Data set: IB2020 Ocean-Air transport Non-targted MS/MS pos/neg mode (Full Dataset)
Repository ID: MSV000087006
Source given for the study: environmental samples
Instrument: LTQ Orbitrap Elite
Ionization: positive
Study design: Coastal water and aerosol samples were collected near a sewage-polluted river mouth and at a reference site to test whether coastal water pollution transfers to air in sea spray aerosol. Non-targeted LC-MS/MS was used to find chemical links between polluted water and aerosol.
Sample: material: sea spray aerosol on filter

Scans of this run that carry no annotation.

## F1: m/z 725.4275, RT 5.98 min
(725.427, 100)|(605.378, 1)|(433.240, 1)|(605.914, 1)

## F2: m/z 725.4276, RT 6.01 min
(725.426, 100)|(433.239, 1)|(410.136, 1)|(315.176, 1)

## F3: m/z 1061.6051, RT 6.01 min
(1061.603, 100)|(551.302, 39)|(533.292, 23)|(609.342, 22)|(493.260, 18)|(591.334, 16)|(552.305, 9)|(610.342, 6)|(534.294, 6)|(592.335, 5)|(475.251, 4)|(494.262, 4)|(649.369, 3)|(835.609, 3)|(468.102, 2)|(124.909, 2)|(229.907, 2)|(435.221, 2)|(737.099, 2)|(380.197, 2)|(625.973, 2)|(961.802, 2)

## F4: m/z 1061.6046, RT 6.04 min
(1061.604, 100)|(551.302, 37)|(493.259, 20)|(533.291, 17)|(609.342, 16)|(591.335, 10)|(552.305, 8)|(610.339, 6)|(534.289, 6)|(494.259, 5)|(475.244, 5)|(592.327, 4)|(649.362, 4)|(667.377, 3)|(562.503, 3)|(462.753, 2)|(284.896, 2)|(686.089, 2)|(81.971, 2)|(663.444, 2)|(85.900, 2)|(214.092, 2)

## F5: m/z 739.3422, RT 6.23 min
(739.346, 100)|(619.400, 48)|(620.405, 11)|(152.058, 1)

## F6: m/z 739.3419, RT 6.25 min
(739.347, 100)|(619.400, 45)|(620.405, 4)|(152.054, 2)

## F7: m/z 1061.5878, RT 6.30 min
(551.301, 100)|(1061.603, 98)|(609.343, 89)|(533.291, 44)|(493.259, 33)|(667.386, 32)|(475.250, 22)|(591.337, 22)|(552.304, 10)|(336.701, 4)|(641.103, 4)|(921.507, 4)|(650.633, 3)|(535.645, 3)|(104.048, 3)|(663.026, 3)|(831.200, 3)|(551.795, 3)|(621.899, 3)|(543.130, 3)|(67.093, 3)|(487.335, 3)

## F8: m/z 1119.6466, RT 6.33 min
(1119.645, 100)|(551.301, 42)|(609.343, 30)|(591.332, 18)|(533.293, 13)|(493.259, 13)|(610.340, 10)|(649.376, 10)|(552.303, 7)|(667.378, 6)|(592.332, 4)|(152.057, 4)|(682.774, 4)|(239.892, 3)|(849.063, 3)|(533.632, 3)|(539.491, 3)|(990.317, 3)|(559.037, 3)|(444.205, 3)|(641.472, 3)|(643.532, 3)

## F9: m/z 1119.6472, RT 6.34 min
(1119.645, 100)|(551.301, 36)|(609.342, 21)|(591.335, 15)|(493.259, 14)|(533.289, 13)|(610.342, 8)|(667.379, 8)|(552.298, 8)|(649.362, 7)|(592.328, 5)

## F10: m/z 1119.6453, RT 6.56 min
(1119.644, 100)|(551.301, 50)|(609.343, 45)|(667.385, 19)|(591.333, 18)|(533.293, 16)|(493.260, 16)|(610.348, 12)|(552.307, 10)|(668.381, 8)|(649.370, 7)|(592.335, 6)|(570.903, 4)|(125.879, 3)|(521.591, 3)|(418.656, 3)|(399.770, 3)|(568.037, 3)|(326.253, 2)|(571.884, 2)|(266.713, 2)|(76.071, 2)

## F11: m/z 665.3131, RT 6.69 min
(665.312, 100)|(545.364, 25)|(546.367, 9)

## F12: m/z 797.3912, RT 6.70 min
(797.390, 100)|(677.442, 44)|(678.443, 11)|(216.131, 1)|(664.043, 1)|(187.910, 1)|(125.095, 1)|(546.937, 1)|(481.778, 1)|(405.870, 1)|(576.669, 1)|(104.879, 1)|(69.907, 1)|(545.858, 1)|(73.101, 1)

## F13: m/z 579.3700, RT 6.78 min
(579.369, 100)|(578.357, 14)

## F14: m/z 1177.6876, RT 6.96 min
(1177.684, 100)|(609.343, 54)|(551.298, 48)|(667.383, 47)|(610.347, 26)|(591.327, 24)|(533.285, 21)|(668.381, 18)|(725.417, 15)|(552.302, 14)|(493.256, 12)|(649.362, 11)|(650.375, 11)|(726.420, 10)|(279.953, 9)|(246.724, 7)|(228.829, 7)|(708.413, 7)|(638.109, 6)|(272.780, 6)|(698.228, 6)|(248.227, 6)

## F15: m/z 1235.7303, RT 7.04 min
(1235.726, 100)|(609.340, 64)|(610.347, 39)|(667.378, 35)|(551.296, 34)|(591.326, 22)|(668.378, 21)|(707.404, 21)|(552.300, 18)|(650.371, 17)|(403.311, 13)|(413.868, 12)|(158.854, 12)|(227.017, 11)|(219.106, 11)|(191.128, 11)|(401.026, 11)|(88.059, 10)|(776.939, 10)|(235.001, 10)|(368.700, 10)|(257.013, 10)

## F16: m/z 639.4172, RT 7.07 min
(639.417, 100)|(638.414, 14)

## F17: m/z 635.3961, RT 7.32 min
(635.396, 100)

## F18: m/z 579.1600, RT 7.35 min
(301.075, 100)|(343.702, 77)|(79.058, 59)|(79.882, 55)|(331.397, 55)|(350.200, 53)|(224.097, 53)|(387.019, 53)|(238.898, 51)|(572.335, 49)|(54.984, 47)|(55.992, 46)|(68.054, 45)|(50.041, 45)

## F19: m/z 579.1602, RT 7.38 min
(301.074, 100)|(319.085, 11)|(561.370, 4)

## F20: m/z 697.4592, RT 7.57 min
(697.459, 100)|(696.456, 32)

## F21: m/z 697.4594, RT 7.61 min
(697.459, 100)|(696.456, 54)

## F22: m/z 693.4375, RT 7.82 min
(693.437, 100)

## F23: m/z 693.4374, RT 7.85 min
(693.437, 100)

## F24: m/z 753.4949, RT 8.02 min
(753.495, 100)|(753.662, 3)

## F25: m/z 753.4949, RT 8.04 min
(753.495, 100)

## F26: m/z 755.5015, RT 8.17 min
(755.501, 100)|(610.248, 1)|(173.154, 1)|(219.230, 1)|(127.919, 1)|(161.971, 1)|(356.143, 1)|(182.039, 1)|(376.112, 1)|(245.223, 1)|(180.078, 1)|(514.891, 1)|(91.890, 1)|(144.865, 1)

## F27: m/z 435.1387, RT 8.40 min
(412.123, 100)|(430.133, 66)|(407.117, 49)|(389.106, 15)|(394.110, 12)|(435.139, 11)|(243.046, 3)|(257.062, 3)|(371.095, 3)

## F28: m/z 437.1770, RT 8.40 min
(432.134, 100)|(414.123, 47)|(334.167, 46)|(337.138, 28)|(409.117, 16)|(233.083, 14)|(247.098, 12)|(246.090, 8)|(396.111, 7)|(237.049, 7)|(352.177, 6)|(205.052, 6)|(111.117, 6)|(146.981, 5)|(311.150, 5)|(69.070, 5)|(109.101, 4)|(89.059, 4)|(157.083, 4)|(191.036, 4)|(232.075, 4)|(133.085, 4)

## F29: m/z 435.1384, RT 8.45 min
(407.117, 100)|(412.122, 70)|(430.134, 47)|(389.106, 28)|(369.080, 11)|(435.141, 8)|(394.111, 7)|(351.071, 3)|(285.093, 2)|(73.064, 2)|(387.093, 2)|(367.064, 2)

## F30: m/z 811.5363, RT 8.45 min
(811.537, 100)|(811.726, 3)|(811.665, 3)

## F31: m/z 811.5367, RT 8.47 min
(811.537, 100)

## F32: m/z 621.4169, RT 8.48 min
(621.417, 100)|(620.406, 24)

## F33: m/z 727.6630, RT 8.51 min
(214.252, 100)|(215.256, 47)|(216.259, 10)

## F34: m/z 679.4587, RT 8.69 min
(679.458, 100)

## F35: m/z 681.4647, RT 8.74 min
(681.464, 100)|(680.462, 85)

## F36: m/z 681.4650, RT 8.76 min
(681.465, 100)|(680.462, 26)

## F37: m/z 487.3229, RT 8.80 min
(487.323, 100)|(445.276, 1)

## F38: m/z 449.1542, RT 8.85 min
(421.133, 100)|(273.220, 39)|(426.138, 28)|(403.122, 25)|(444.149, 20)|(255.210, 18)|(383.096, 12)|(431.315, 5)|(431.261, 5)|(408.124, 4)|(109.101, 4)|(89.059, 3)|(149.095, 3)|(95.085, 3)|(413.300, 2)|(119.085, 2)|(147.116, 2)|(153.053, 2)|(145.100, 2)|(123.116, 2)|(367.103, 2)|(107.085, 2)

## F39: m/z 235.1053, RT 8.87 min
(235.106, 100)|(151.039, 59)|(111.053, 23)|(152.042, 3)

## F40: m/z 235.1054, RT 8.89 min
(235.105, 100)|(151.039, 46)|(111.053, 17)

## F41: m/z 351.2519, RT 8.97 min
(333.242, 100)|(283.205, 99)|(301.216, 82)|(351.255, 65)|(315.231, 34)|(319.226, 33)|(273.221, 31)|(201.163, 30)|(195.174, 26)|(241.195, 24)|(213.127, 23)|(261.184, 22)|(123.117, 21)|(167.143, 15)|(185.116, 13)|(181.122, 12)|(201.127, 12)|(109.101, 11)|(229.158, 11)|(255.210, 11)|(121.101, 11)|(171.101, 11)

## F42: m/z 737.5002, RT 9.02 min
(737.499, 100)

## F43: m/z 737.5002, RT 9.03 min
(737.500, 100)

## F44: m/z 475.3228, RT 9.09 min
(475.322, 100)|(474.347, 32)

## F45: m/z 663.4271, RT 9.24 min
(663.427, 100)

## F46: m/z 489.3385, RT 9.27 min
(489.339, 100)|(488.367, 11)|(488.233, 2)

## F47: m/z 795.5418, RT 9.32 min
(795.542, 100)|(795.669, 3)|(795.724, 3)

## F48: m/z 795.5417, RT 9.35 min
(795.542, 100)

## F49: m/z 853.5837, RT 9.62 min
(853.584, 100)

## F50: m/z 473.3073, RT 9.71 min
(455.306, 100)|(95.085, 92)|(109.101, 85)|(123.117, 72)|(135.116, 67)|(235.168, 66)|(97.101, 64)|(107.085, 61)|(121.100, 61)|(159.115, 56)|(437.301, 49)|(415.298, 49)|(145.100, 48)|(149.095, 47)|(137.131, 47)|(161.132, 46)|(175.147, 46)|(109.064, 44)|(173.132, 43)|(161.095, 42)

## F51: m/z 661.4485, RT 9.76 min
(661.448, 100)

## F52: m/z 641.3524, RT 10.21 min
(89.060, 100)|(133.085, 92)|(253.039, 53)|(485.451, 52)|(375.679, 52)|(521.791, 50)|(197.843, 50)|(467.239, 49)|(227.135, 47)|(297.062, 47)|(532.644, 47)|(314.998, 45)|(233.974, 45)|(561.383, 45)|(126.968, 45)|(564.675, 43)|(233.134, 43)|(53.893, 42)

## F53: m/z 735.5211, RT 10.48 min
(735.521, 100)

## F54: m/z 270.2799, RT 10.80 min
(270.278, 100)|(172.169, 1)|(144.138, 1)

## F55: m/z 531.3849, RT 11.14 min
(531.385, 100)|(530.410, 18)

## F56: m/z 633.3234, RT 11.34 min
(633.324, 100)|(513.375, 4)|(385.291, 1)|(514.380, 1)|(521.306, 1)|(95.085, 1)

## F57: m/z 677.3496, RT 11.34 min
(677.351, 100)|(557.401, 4)|(489.352, 2)|(421.218, 2)|(505.348, 2)|(558.407, 1)|(211.093, 1)|(195.097, 1)|(227.125, 1)

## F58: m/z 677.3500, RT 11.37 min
(677.350, 100)|(557.400, 4)|(558.398, 1)|(505.349, 1)

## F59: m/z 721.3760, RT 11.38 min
(721.376, 100)|(601.425, 3)|(533.378, 1)|(152.023, 1)|(211.093, 1)

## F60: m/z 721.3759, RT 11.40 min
(721.377, 100)|(533.379, 6)|(211.094, 4)|(437.214, 4)|(601.431, 3)|(534.380, 1)|(227.127, 1)|(572.141, 1)|(511.390, 1)|(623.152, 1)|(323.253, 1)|(59.930, 1)|(257.954, 1)|(73.888, 1)|(94.001, 1)

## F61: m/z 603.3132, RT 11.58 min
(603.314, 100)|(483.365, 3)|(523.353, 1)|(355.279, 1)

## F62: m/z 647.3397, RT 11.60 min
(647.339, 100)|(527.391, 4)|(528.392, 1)|(567.384, 1)

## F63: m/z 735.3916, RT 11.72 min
(735.390, 100)|(615.443, 3)|(283.263, 1)|(371.277, 1)|(385.177, 1)|(89.060, 1)|(371.164, 1)|(588.178, 1)|(341.265, 1)|(372.166, 1)|(538.997, 1)|(189.173, 1)|(386.184, 1)|(477.286, 1)|(622.237, 1)|(264.091, 1)|(142.004, 1)|(168.983, 1)|(565.419, 1)|(184.180, 1)|(334.214, 1)|(279.348, 1)
